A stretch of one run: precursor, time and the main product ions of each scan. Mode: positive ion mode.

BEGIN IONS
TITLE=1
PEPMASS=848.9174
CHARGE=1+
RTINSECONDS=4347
831.9801 100
830.9967 38
814.0413 24
575.6913 16
549.6620 15
577.6423 13
796.0739 8
551.6544 6
812.8795 6
830.3726 5
201.0303 5
790.8844 4
788.8560 4
603.6938 4
END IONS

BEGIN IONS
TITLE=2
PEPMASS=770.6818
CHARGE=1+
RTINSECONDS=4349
639.8444 100
638.8422 97
369.3913 50
752.9275 35
637.8452 25
753.8201 21
629.6785 14
751.9001 11
END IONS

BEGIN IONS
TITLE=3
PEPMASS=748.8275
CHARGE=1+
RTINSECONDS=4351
381.3330 100
731.9047 65
730.8530 43
300.3584 10
272.2829 7
184.0770 5
713.9236 5
426.5049 5
END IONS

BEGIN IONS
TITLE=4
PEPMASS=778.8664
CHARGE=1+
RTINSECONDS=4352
761.8715 100
760.9856 23
743.7502 11
760.1182 7
392.2740 5
END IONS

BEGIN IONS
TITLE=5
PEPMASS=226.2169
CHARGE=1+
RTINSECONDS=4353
167.1758 100
166.0915 48
86.0653 44
208.1088 37
141.1214 25
150.1427 22
209.1622 19
123.1459 10
168.1719 9
72.0911 7
122.0276 5
END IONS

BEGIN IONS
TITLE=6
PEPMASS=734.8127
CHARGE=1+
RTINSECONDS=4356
717.8728 100
716.9824 17
716.1511 7
184.0526 6
356.4279 5
END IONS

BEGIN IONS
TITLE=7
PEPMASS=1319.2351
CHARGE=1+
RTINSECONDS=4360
736.7200 100
709.4581 84
1302.6266 82
1186.7190 64
1268.5676 63
682.2275 51
1301.8750 51
610.7421 49
1032.1482 48
680.8621 48
828.7733 47
737.6316 46
1289.6382 38
614.6687 37
589.3705 35
707.7689 34
757.6838 31
784.7567 31
798.8420 31
597.7736 30
711.0011 30
656.6201 28
960.0717 25
1276.3823 25
1180.2269 24
659.5009 22
666.9114 20
305.8077 20
658.0223 18
1193.0430 18
593.3887 17
1260.3282 16
1085.6907 15
723.9827 15
1309.4071 15
1035.1062 12
END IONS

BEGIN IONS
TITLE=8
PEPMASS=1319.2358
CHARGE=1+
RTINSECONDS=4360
1301.6027 100
736.8219 89
708.7628 70
691.0967 45
694.8108 40
957.0736 37
1261.1815 35
682.7955 25
1200.5667 23
1130.9009 23
670.8936 23
1202.5880 22
1274.0653 22
1064.1307 22
1285.9183 22
654.9291 21
709.7201 21
1013.5789 21
959.0748 21
1032.0756 20
849.7729 20
1133.3710 20
668.8074 19
681.0533 19
743.0419 18
1079.1456 17
513.9505 17
417.7473 14
309.3792 14
692.8680 14
611.7120 14
714.3740 12
1083.8145 12
831.0886 11
722.2271 10
815.0359 10
END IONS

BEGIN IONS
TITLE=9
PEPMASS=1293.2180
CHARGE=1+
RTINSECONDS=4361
1275.4629 100
1041.9181 60
709.7783 44
680.7174 32
695.7073 28
682.7438 27
666.8279 25
1257.3400 22
681.8795 20
1205.5358 18
1039.9271 17
1265.3983 17
1260.9386 17
1233.3440 16
817.7314 14
1276.4567 14
694.6484 13
1259.4252 12
708.7551 12
710.8678 10
911.2463 10
646.7097 10
693.7896 10
1082.0867 9
789.5586 9
638.8184 9
1066.1102 9
1084.0597 8
1263.1544 8
1051.3337 8
1245.4397 8
1247.5317 8
807.4025 8
716.9415 8
656.7695 8
706.8082 8
END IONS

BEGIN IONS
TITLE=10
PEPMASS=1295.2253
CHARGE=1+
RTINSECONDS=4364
1277.4313 100
1042.0724 36
1042.9180 29
1259.6080 28
1168.2218 23
1234.6393 21
1084.0624 20
734.9297 18
668.7219 16
1221.3521 14
1249.5306 14
1050.6066 13
1071.3280 12
601.6802 12
592.4091 12
692.6358 12
665.5973 11
1185.2081 10
1207.5206 10
720.9523 10
1067.3091 10
1013.2552 9
1235.4845 9
731.4878 9
1253.3268 9
1084.9907 8
715.1749 8
1251.7570 8
1191.3770 8
1239.3845 8
985.4015 8
708.8047 7
1092.2799 7
1237.4983 7
736.6726 7
640.6539 7
END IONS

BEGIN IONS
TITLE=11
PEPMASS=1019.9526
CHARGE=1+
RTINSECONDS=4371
369.3727 100
651.7132 52
737.7795 39
1002.1471 32
689.7888 22
649.7198 20
697.8099 19
731.7916 18
743.8674 14
703.8199 14
663.7178 11
723.7385 10
757.8240 9
623.7719 7
811.9802 7
655.7883 6
964.0446 6
637.8940 6
717.8375 6
908.0452 5
691.8953 5
635.6740 5
799.9178 5
END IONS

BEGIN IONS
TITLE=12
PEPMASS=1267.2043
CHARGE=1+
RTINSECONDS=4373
1249.4696 100
638.6174 35
680.6876 22
1250.4413 20
1193.1877 16
690.6528 15
1210.3040 14
1231.4808 13
1009.0380 11
1207.5312 10
1139.7407 10
708.7678 10
925.8837 9
1173.1910 8
927.1989 7
781.1241 7
1219.9442 7
639.8412 7
1163.4629 7
1082.2876 7
1258.4005 7
1086.6111 7
1151.4667 7
871.8171 7
1232.1132 7
1014.8756 6
1204.2474 6
1220.7758 6
1025.4440 6
666.6573 6
1214.6154 6
1057.0529 6
604.1437 6
953.4404 6
993.1731 6
1169.5160 6
END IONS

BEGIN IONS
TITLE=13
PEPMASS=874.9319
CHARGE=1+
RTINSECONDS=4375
840.0376 100
858.0022 43
856.9495 32
575.6922 11
822.0477 10
839.2784 9
601.7041 6
801.0522 6
577.6312 6
538.7742 5
END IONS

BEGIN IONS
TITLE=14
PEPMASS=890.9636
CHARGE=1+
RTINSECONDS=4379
874.0356 100
856.0325 38
873.1595 35
838.0361 9
591.8287 7
872.3511 6
606.7823 5
END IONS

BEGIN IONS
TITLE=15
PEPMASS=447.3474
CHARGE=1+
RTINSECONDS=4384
289.1549 100
141.1025 59
307.2376 28
99.0732 11
431.2405 10
85.1224 10
END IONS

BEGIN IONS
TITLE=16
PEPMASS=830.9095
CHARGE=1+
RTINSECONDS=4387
812.9912 100
814.0436 85
796.0663 30
732.9761 19
794.9380 13
689.7826 12
772.9471 9
775.0591 7
789.0126 6
771.0714 6
494.6785 6
184.1043 6
340.4025 5
193.1453 5
562.8361 5
522.6763 4
780.9730 4
747.0928 4
533.7670 4
564.8080 4
END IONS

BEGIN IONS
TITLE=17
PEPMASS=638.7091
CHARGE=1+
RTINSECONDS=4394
619.9470 100
620.9636 8
END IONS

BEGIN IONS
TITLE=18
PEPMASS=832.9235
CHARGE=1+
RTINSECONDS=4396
816.0072 100
815.0519 78
798.0459 10
576.8073 10
590.8904 10
520.7692 7
355.1191 6
577.7356 6
END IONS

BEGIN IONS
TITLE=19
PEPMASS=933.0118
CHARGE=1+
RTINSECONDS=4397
916.0530 100
898.0536 57
915.0813 44
605.6392 32
577.7084 19
659.7601 17
633.7233 15
880.1101 13
687.7886 11
914.3622 8
631.7893 6
896.8201 6
603.7118 5
858.2085 5
872.9575 5
END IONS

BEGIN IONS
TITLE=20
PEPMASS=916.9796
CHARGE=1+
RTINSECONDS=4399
882.1035 100
900.0964 33
899.0020 24
864.1102 9
843.1305 5
881.1023 4
END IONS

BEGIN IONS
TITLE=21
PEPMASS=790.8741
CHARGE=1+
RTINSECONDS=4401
773.9655 100
772.8943 42
605.7709 14
534.8151 12
592.9109 8
535.7753 5
END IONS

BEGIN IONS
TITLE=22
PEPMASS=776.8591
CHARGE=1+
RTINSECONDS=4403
759.9398 100
758.9208 37
300.3196 26
272.3161 9
END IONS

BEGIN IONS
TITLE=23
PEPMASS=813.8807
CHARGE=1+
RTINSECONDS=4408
795.9886 100
715.9150 14
757.9722 14
645.9059 12
729.9854 11
744.0636 11
659.8708 10
603.8011 10
687.9036 10
184.1333 10
575.7485 10
589.8663 9
617.7710 9
519.6543 9
702.0426 9
631.7843 9
673.9253 8
533.6670 8
561.8135 7
505.7346 7
491.6980 7
547.7250 7
463.5415 6
545.7308 5
309.3707 5
449.6721 4
796.8987 4
END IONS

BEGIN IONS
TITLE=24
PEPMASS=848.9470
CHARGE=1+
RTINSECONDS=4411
848.9448 100
591.6650 18
829.9324 10
535.6018 9
590.6619 7
592.6683 6
830.9365 5
534.5993 4
536.6059 3
846.9415 2
595.6600 1
563.6331 1
577.6495 1
847.3961 1
831.9346 1
847.3217 1
END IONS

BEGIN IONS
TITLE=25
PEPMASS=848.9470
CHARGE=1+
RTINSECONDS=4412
830.3158 100
591.9720 38
535.8840 17
590.9896 16
534.8962 9
831.2881 5
END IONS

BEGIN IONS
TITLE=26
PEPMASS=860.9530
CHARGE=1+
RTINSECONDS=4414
844.0354 100
843.2917 34
842.5472 11
END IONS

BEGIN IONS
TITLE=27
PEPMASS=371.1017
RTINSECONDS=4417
355.1115 100
244.2289 18
260.2780 12
288.3324 12
274.2960 10
234.2625 10
216.2084 8
162.1378 8
204.1990 7
161.1472 6
259.3104 6
245.2805 6
230.2731 5
257.3170 5
203.2612 5
220.2701 5
190.1614 5
233.2496 5
176.1726 5
175.2009 5
135.0978 5
147.1429 4
189.1731 4
149.1000 4
END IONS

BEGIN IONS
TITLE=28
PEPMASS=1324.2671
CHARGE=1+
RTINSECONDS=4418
1306.4603 100
1264.3911 32
1307.4829 27
1294.2344 19
1280.4159 16
736.6931 15
695.8361 15
1288.7184 15
697.9072 14
1294.9419 14
1028.1727 11
735.8466 11
1266.4946 10
712.6071 10
1218.4117 10
1292.7656 9
1308.4388 9
762.8914 9
1230.4231 9
763.7177 8
1069.7902 8
403.4210 8
737.8754 7
1312.3793 7
1070.6392 7
1178.4363 7
966.3851 7
829.8807 7
1229.4928 7
1095.5289 6
721.9658 6
1309.5771 6
696.8917 6
1038.3507 6
694.7991 5
1188.8694 5
END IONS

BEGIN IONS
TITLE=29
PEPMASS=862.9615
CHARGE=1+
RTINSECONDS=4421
171.1122 100
844.9669 84
184.0728 77
311.2934 70
203.1381 65
124.1118 59
843.9406 59
844.8251 57
733.1216 40
457.3883 38
371.0246 36
233.8748 35
595.0073 35
146.0647 35
120.8473 33
844.4573 33
165.9112 32
96.9294 29
96.9268 27
END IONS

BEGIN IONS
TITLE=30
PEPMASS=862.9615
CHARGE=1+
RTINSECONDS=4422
846.0417 100
845.2338 38
844.3002 14
END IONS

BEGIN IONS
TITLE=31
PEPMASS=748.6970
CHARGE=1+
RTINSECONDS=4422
184.0733 100
300.3264 6
385.2728 5
730.7947 5
576.6406 4
END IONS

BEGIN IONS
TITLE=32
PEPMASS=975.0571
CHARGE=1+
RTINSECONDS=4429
958.1600 100
940.1205 76
957.2639 44
922.1135 19
956.3466 10
915.0912 9
939.1011 6
899.7676 5
675.7793 5
END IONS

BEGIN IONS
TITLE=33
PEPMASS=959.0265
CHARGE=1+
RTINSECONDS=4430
924.1373 100
942.1547 31
941.2468 16
906.1931 11
END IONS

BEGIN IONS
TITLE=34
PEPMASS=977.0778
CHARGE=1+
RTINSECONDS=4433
959.1628 100
960.1198 13
942.1760 12
941.1809 8
922.1206 4
END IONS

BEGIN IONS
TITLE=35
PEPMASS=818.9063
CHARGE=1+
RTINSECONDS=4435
802.0238 100
800.9430 40
562.7761 6
758.7700 4
773.1075 4
END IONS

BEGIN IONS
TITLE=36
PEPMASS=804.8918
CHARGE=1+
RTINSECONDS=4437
300.3261 100
804.8918 40
296.3314 30
282.3158 14
786.8792 9
272.2950 9
328.3575 7
356.3889 4
END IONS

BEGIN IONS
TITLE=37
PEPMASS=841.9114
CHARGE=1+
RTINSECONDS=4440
824.0300 100
824.9801 17
815.1124 12
603.7955 11
575.7296 10
771.9758 10
715.9188 10
758.0828 9
517.8242 9
673.8950 9
617.9044 8
687.8177 8
561.7363 8
589.7402 8
477.5553 8
743.9829 8
729.9205 7
659.9105 7
645.8942 7
516.6803 6
631.8552 6
519.7058 6
701.9786 5
449.5251 5
505.5480 5
533.7490 5
786.0718 5
781.8983 5
463.6844 5
547.7770 5
794.7471 4
805.8752 4
END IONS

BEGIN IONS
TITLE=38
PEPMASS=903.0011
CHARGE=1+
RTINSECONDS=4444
886.0342 100
885.1251 36
603.7618 13
884.2129 10
650.9558 6
868.0834 5
843.0436 4
END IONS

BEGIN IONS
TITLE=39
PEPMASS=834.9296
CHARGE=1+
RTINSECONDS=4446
817.9015 100
816.8248 91
680.8064 36
356.2787 25
355.0711 23
774.8281 18
635.5043 17
798.8152 16
802.9741 13
775.5880 12
357.1636 10
576.8232 10
563.7147 10
825.1304 10
799.9994 9
744.8009 9
184.1489 9
776.8588 8
504.5236 8
535.5701 8
815.7804 7
283.1355 7
414.7881 7
431.5146 7
662.8801 7
411.4789 6
328.6583 6
701.0558 6
736.8904 6
605.4247 6
581.7916 5
592.7990 5
267.0539 5
778.8362 5
668.8265 5
392.4757 5
END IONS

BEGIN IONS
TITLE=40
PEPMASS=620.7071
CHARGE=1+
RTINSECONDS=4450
602.6201 100
END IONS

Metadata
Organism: Homo sapiens
MS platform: LTQ Orbitrap Velos
Study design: Lipidomics of primary human lung fibroblasts infected with recombinant MERS coronavirus (icMERS-CoV) or mock-infected, sampled over a 0 to 48 h time course. The design aims to capture host lipid responses to infection.
Sample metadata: material: primary lung fibroblasts; time: 12 h; method: lipidomics LC-MS/MS, HSST3 column, positive mode; treatment: mock infection (control)
Title: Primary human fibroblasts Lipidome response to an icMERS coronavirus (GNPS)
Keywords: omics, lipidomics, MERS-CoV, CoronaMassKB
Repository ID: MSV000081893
